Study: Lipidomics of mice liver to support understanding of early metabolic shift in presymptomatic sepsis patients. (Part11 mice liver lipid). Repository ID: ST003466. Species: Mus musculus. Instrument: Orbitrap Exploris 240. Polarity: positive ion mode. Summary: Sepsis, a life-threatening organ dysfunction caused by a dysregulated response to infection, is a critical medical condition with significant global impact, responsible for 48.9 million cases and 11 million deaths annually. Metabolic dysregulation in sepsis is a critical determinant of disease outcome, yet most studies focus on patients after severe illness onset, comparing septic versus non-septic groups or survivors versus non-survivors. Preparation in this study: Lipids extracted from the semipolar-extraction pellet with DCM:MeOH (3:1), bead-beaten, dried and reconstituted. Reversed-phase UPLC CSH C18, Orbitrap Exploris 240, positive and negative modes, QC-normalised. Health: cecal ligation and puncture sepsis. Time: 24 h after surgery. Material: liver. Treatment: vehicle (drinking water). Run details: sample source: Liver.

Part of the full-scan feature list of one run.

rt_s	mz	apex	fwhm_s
540	853.573	1.3e6	7
540	990.562	1.3e6	8
540	1018.556	1.2e6	8
540	986.540	8.8e5	11
540	887.569	7.2e5	8
540	1273.380	6.5e5	3
540	954.550	5.9e5	8
540	921.563	5.1e5	6
540	1271.373	5.0e5	8
540	1068.541	4.4e5	8
540	208.904	4.3e5	8
540	1045.204	3.8e5	15
540	903.574	3.3e5	8
540	835.520	1.4e6	8
540	845.590	1.0e6	8
540	1270.872	9.3e5	5
540	1296.376	8.6e5	6
540	1298.380	4.7e5	5
540	501.756	4.3e5	7
540	837.663	3.3e5	7
540	208.647	3.3e5	10
540	957.533	3.2e5	7
540	208.898	3.1e5	11
540	1006.536	2.6e5	10
540	468.389	2.3e5	28
540	512.415	2.2e5	5
541	203.086	1.3e6	7
541	1263.387	7.7e5	7
541	914.541	7.5e5	10
541	208.653	7.5e5	8
541	907.688	4.7e5	11
541	908.523	4.5e5	8
541	1311.856	4.5e5	4
541	227.449	4.1e5	7
541	1054.527	3.9e5	12
541	857.641	3.8e5	8
541	893.213	3.5e5	8
541	1304.362	2.8e5	6
541	225.131	2.0e5	6
542	1262.888	1.1e6	6
